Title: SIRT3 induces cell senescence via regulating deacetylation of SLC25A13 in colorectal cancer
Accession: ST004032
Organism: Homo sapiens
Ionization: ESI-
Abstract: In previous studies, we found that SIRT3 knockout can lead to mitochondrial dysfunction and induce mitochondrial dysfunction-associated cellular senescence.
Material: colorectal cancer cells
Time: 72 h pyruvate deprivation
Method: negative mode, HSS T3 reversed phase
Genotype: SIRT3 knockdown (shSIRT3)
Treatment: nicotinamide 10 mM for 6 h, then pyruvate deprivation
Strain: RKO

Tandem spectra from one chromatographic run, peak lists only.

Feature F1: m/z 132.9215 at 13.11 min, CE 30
Product m/z & Rel. Int. \\
65.0127 & 4 \\
92.0235 & 3 \\
100.9317 & 5 \\
106.0392 & 2 \\
107.0344 & 7 \\
115.9188 & 100 \\
116.9189 & 13 \\
132.9215 & 10 \\

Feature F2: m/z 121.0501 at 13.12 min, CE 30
Product m/z & Rel. Int. \\
65.0128 & 3 \\
65.9966 & 4 \\
66.0330 & 8 \\
67.0283 & 11 \\
79.0282 & 11 \\
92.0237 & 4 \\
94.0280 & 100 \\
95.0231 & 5 \\
108.0193 & 4 \\
121.0502 & 70 \\

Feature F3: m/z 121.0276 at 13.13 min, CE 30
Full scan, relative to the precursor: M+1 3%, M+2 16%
Product m/z & Rel. Int. \\
65.0126 & 1 \\
65.9966 & 2 \\
66.0332 & 1 \\
67.0283 & 2 \\
79.0281 & 2 \\
93.0327 & 1 \\
94.0279 & 15 \\
95.0232 & 1 \\
108.0198 & 1 \\
121.0276 & 100 \\

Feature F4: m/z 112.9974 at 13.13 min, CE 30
Product m/z & Rel. Int. \\
68.9940 & 100 \\
69.0329 & 9 \\
85.0276 & 8 \\
97.9294 & 81 \\
112.9972 & 10 \\

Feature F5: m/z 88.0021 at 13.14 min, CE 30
Product m/z & Rel. Int. \\
59.0121 & 32 \\
71.0120 & 100 \\
71.0407 & 15 \\
84.9237 & 16 \\
88.0023 & 55 \\

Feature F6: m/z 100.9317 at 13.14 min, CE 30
Product m/z & Rel. Int. \\
57.0328 & 1 \\
57.9916 & 1 \\
58.0280 & 1 \\
73.0274 & 1 \\
74.0228 & 1 \\
83.9290 & 1 \\
100.9317 & 100 \\

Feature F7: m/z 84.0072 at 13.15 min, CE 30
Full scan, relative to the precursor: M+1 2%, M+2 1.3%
Product m/z & Rel. Int. \\
57.9916 & 18 \\
68.9545 & 100 \\

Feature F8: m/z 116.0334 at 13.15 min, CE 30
Product m/z & Rel. Int. \\
67.9251 & 10 \\
73.0276 & 9 \\
99.9239 & 100 \\
100.9240 & 10 \\

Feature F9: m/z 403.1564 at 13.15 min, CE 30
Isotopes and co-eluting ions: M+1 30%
Product m/z & Rel. Int. \\
99.9239 & 100 \\
100.9241 & 7 \\
100.9318 & 13 \\
115.9189 & 53 \\
116.9266 & 60 \\
117.9270 & 4 \\
127.9554 & 4 \\
171.9454 & 2 \\
235.0057 & 3 \\
253.0159 & 6 \\
266.0245 & 3 \\
292.0400 & 3 \\
385.1453 & 5 \\
399.1257 & 4 \\
403.1556 & 55 \\

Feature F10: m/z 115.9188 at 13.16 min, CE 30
Product m/z & Rel. Int. \\
73.0275 & 1 \\
99.9239 & 20 \\
100.9240 & 2 \\
115.9188 & 100 \\

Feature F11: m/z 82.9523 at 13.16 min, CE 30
Product m/z & Rel. Int. \\
66.9574 & 4 \\
82.9523 & 100 \\

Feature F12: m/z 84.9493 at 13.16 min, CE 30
Product m/z & Rel. Int. \\
57.9917 & 1 \\
68.9545 & 4 \\
84.9493 & 100 \\

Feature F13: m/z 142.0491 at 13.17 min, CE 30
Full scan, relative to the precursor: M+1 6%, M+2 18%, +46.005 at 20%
Product m/z & Rel. Int. \\
67.9056 & 53 \\
77.0643 & 5 \\
78.9172 & 7 \\
81.1174 & 4 \\
89.0127 & 6 \\
98.9371 & 10 \\
99.0430 & 17 \\
113.9244 & 87 \\
114.0542 & 6 \\
115.0282 & 6 \\
116.0239 & 19 \\
142.0492 & 100 \\

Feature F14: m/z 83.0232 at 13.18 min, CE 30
Product m/z & Rel. Int. \\
66.9574 & 43 \\
83.0232 & 100 \\

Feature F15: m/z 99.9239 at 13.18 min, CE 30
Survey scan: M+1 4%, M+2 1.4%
Product m/z & Rel. Int. \\
99.9239 & 100 \\
100.0020 & 2 \\

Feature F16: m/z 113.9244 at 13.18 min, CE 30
Product m/z & Rel. Int. \\
59.0121 & 1 \\
67.9611 & 1 \\
97.9295 & 21 \\
113.9244 & 100 \\

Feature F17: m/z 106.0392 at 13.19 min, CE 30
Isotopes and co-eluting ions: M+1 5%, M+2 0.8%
Product m/z & Rel. Int. \\
64.0175 & 9 \\
65.0127 & 35 \\
106.0392 & 100 \\

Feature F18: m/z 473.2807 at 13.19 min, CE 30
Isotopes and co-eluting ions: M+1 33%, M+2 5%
Product m/z & Rel. Int. \\
205.1582 & 1 \\
473.2808 & 100 \\

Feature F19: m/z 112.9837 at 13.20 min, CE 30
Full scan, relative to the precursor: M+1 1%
Product m/z & Rel. Int. \\
68.9939 & 69 \\
69.0326 & 6 \\
85.0276 & 3 \\
97.9294 & 100 \\
112.9840 & 5 \\

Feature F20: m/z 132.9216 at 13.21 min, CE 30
Product m/z & Rel. Int. \\
65.0128 & 2 \\
100.9318 & 7 \\
107.0344 & 4 \\
115.9189 & 100 \\
116.9190 & 14 \\
132.9216 & 10 \\

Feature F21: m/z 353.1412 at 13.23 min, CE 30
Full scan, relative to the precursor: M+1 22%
Product m/z & Rel. Int. \\
59.0120 & 2 \\
84.9369 & 3 \\
96.9581 & 2 \\
99.9239 & 44 \\
100.9241 & 3 \\
100.9318 & 7 \\
115.9189 & 21 \\
116.9267 & 83 \\
117.9268 & 6 \\
253.2172 & 2 \\
269.2112 & 3 \\
293.2221 & 4 \\
309.1514 & 4 \\
311.2325 & 2 \\
323.1311 & 2 \\
326.2324 & 4 \\
341.1414 & 5 \\
353.1418 & 100 \\

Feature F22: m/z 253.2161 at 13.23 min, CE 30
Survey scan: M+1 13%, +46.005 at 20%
Product m/z & Rel. Int. \\
253.2160 & 100 \\
253.2709 & 1 \\

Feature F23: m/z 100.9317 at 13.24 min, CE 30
Product m/z & Rel. Int. \\
57.0329 & 1 \\
73.0274 & 1 \\
83.9288 & 1 \\
100.9316 & 100 \\

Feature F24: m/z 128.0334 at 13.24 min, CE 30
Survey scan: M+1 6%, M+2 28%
Product m/z & Rel. Int. \\
82.0278 & 1 \\
85.0277 & 17 \\
99.9240 & 1 \\
101.0227 & 5 \\
128.0334 & 100 \\

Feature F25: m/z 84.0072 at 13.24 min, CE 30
Product m/z & Rel. Int. \\
52.9596 & 4 \\
57.9916 & 15 \\
68.9545 & 100 \\

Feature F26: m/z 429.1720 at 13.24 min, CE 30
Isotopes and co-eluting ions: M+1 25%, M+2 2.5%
Product m/z & Rel. Int. \\
99.9239 & 100 \\
100.9242 & 5 \\
100.9318 & 8 \\
115.9189 & 36 \\
116.9267 & 64 \\
117.9270 & 4 \\
280.0393 & 2 \\
281.0478 & 3 \\
294.0552 & 3 \\
321.0780 & 2 \\
425.1403 & 8 \\
429.1718 & 43 \\

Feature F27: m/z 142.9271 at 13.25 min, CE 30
Product m/z & Rel. Int. \\
60.9805 & 5 \\
65.9691 & 5 \\
73.8760 & 6 \\
89.0132 & 5 \\
97.0639 & 8 \\
98.9373 & 9 \\
99.0430 & 10 \\
100.0749 & 21 \\
113.9243 & 100 \\
116.0233 & 33 \\
116.0307 & 6 \\
117.0443 & 5 \\
122.9823 & 5 \\

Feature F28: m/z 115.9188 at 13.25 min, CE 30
Product m/z & Rel. Int. \\
99.9239 & 21 \\
100.9241 & 2 \\
115.9188 & 100 \\

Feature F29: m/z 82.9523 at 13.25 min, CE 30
Product m/z & Rel. Int. \\
66.9574 & 4 \\
82.9523 & 100 \\

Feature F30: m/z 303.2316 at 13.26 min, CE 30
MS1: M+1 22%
Product m/z & Rel. Int. \\
59.0120 & 7 \\
79.9554 & 1 \\
140.9948 & 1 \\
171.1007 & 1 \\
205.1945 & 2 \\
259.2421 & 10 \\
260.2458 & 1 \\
260.9120 & 1 \\
303.2314 & 100 \\

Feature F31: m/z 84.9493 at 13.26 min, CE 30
Product m/z & Rel. Int. \\
57.9916 & 1 \\
68.9545 & 4 \\
84.9493 & 100 \\

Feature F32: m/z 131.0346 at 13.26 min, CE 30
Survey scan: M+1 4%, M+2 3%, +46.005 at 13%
Product m/z & Rel. Int. \\
50.0019 & 1 \\
64.0050 & 1 \\
65.0127 & 30 \\
66.0159 & 1 \\
67.0284 & 7 \\
67.9261 & 8 \\
69.0327 & 1 \\
70.9993 & 1 \\
77.0126 & 3 \\
81.0439 & 1 \\
85.0276 & 3 \\
85.0638 & 1 \\
87.0433 & 21 \\
89.0126 & 22 \\
90.0078 & 9 \\
90.0160 & 1 \\
91.0283 & 13 \\
98.9372 & 1 \\
99.9240 & 1 \\
104.0236 & 2 \\
105.0438 & 3 \\
113.0225 & 1 \\
113.9244 & 30 \\
131.0344 & 100 \\

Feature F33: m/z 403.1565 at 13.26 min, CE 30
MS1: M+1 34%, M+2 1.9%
Product m/z & Rel. Int. \\
99.9239 & 100 \\
100.9241 & 7 \\
100.9318 & 13 \\
115.9189 & 56 \\
116.9267 & 68 \\
117.9273 & 4 \\
127.9551 & 4 \\
212.9845 & 2 \\
253.0158 & 6 \\
266.0229 & 3 \\
292.0386 & 3 \\
385.1462 & 6 \\
399.1249 & 5 \\
403.1543 & 64 \\

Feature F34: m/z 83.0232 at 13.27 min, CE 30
Product m/z & Rel. Int. \\
66.9574 & 20 \\
83.0232 & 100 \\

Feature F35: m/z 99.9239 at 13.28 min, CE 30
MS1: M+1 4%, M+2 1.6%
Product m/z & Rel. Int. \\
57.0329 & 1 \\
99.9239 & 100 \\

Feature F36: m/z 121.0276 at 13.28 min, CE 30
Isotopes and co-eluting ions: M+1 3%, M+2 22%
Product m/z & Rel. Int. \\
65.9966 & 1 \\
66.0079 & 1 \\
66.0331 & 1 \\
67.0283 & 2 \\
79.0283 & 2 \\
92.0237 & 1 \\
93.0328 & 1 \\
94.0279 & 16 \\
95.0232 & 2 \\
108.0197 & 1 \\
121.0276 & 100 \\

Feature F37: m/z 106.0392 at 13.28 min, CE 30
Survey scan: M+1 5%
Product m/z & Rel. Int. \\
64.0175 & 12 \\
65.0127 & 18 \\
67.7308 & 1 \\
67.7347 & 4 \\
96.8381 & 2 \\
106.0392 & 100 \\

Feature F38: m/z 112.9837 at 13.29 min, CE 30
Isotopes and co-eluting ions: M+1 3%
Product m/z & Rel. Int. \\
68.9940 & 100 \\
69.0326 & 3 \\
85.0276 & 3 \\
97.9295 & 49 \\
112.9839 & 6 \\

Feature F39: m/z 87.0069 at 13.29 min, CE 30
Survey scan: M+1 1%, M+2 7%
Product m/z & Rel. Int. \\
59.0121 & 2 \\
87.0069 & 100 \\

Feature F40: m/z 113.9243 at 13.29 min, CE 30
Product m/z & Rel. Int. \\
59.0120 & 1 \\
97.9294 & 22 \\
113.9244 & 100 \\

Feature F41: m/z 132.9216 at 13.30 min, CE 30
Product m/z & Rel. Int. \\
65.0127 & 4 \\
92.0236 & 2 \\
100.9317 & 5 \\
106.0393 & 3 \\
107.0345 & 6 \\
115.9189 & 100 \\
116.9190 & 14 \\
132.9215 & 10 \\

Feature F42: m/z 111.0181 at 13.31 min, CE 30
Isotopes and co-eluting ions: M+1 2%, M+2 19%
Product m/z & Rel. Int. \\
59.0121 & 22 \\
67.0169 & 2 \\
67.0282 & 1 \\
68.0124 & 4 \\
68.0847 & 1 \\
69.0159 & 2 \\
83.0122 & 2 \\
83.0487 & 1 \\
111.0181 & 100 \\

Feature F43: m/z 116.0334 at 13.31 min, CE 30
Product m/z & Rel. Int. \\
73.0276 & 6 \\
99.9239 & 100 \\
100.9241 & 9 \\

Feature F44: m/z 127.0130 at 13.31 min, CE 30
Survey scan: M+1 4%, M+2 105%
Product m/z & Rel. Int. \\
67.0790 & 9 \\
82.0279 & 20 \\
84.0435 & 10 \\
105.0833 & 11 \\
127.0129 & 100 \\

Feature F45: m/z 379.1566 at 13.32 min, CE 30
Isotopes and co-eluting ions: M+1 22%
Product m/z & Rel. Int. \\
84.9369 & 3 \\
99.9239 & 66 \\
100.9241 & 5 \\
100.9318 & 8 \\
115.9189 & 32 \\
116.9267 & 87 \\
117.9268 & 6 \\
317.1560 & 2 \\
335.1670 & 3 \\
361.1470 & 2 \\
367.1581 & 2 \\
375.1252 & 4 \\
379.1568 & 100 \\

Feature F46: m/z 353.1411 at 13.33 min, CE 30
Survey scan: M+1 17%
Product m/z & Rel. Int. \\
59.0120 & 8 \\
96.9582 & 21 \\
99.9239 & 45 \\
115.9189 & 23 \\
116.9268 & 75 \\
196.1397 & 5 \\
197.0260 & 13 \\
278.2187 & 9 \\
285.2419 & 31 \\
296.2301 & 40 \\
353.1420 & 100 \\

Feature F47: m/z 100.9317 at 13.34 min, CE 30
Product m/z & Rel. Int. \\
57.0328 & 1 \\
74.0227 & 1 \\
100.9317 & 100 \\

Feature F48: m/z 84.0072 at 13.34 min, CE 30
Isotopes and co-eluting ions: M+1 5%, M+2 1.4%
Product m/z & Rel. Int. \\
52.9597 & 3 \\
57.9917 & 6 \\
68.9545 & 100 \\

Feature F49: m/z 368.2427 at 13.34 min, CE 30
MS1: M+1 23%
Product m/z & Rel. Int. \\
69.8939 & 7 \\
99.9236 & 9 \\
113.0953 & 11 \\
165.1266 & 10 \\
168.9885 & 17 \\
171.1009 & 46 \\
172.1048 & 4 \\
178.1222 & 4 \\
181.1217 & 13 \\
182.1170 & 25 \\
183.1372 & 8 \\
185.1170 & 9 \\
211.1325 & 74 \\
212.1362 & 4 \\
218.9850 & 4 \\
222.1482 & 24 \\
247.2054 & 13 \\
277.2155 & 7 \\
291.1952 & 32 \\
292.1986 & 8 \\
293.2106 & 43 \\
294.2151 & 4 \\
295.2266 & 100 \\
296.2295 & 15 \\
304.2283 & 4 \\
309.2062 & 36 \\
310.2084 & 4 \\
321.2419 & 15 \\

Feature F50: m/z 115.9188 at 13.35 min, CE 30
Product m/z & Rel. Int. \\
73.0275 & 1 \\
99.9239 & 19 \\
100.9239 & 1 \\
115.9189 & 100 \\

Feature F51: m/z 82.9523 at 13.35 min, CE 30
Product m/z & Rel. Int. \\
66.9575 & 4 \\
82.9523 & 100 \\
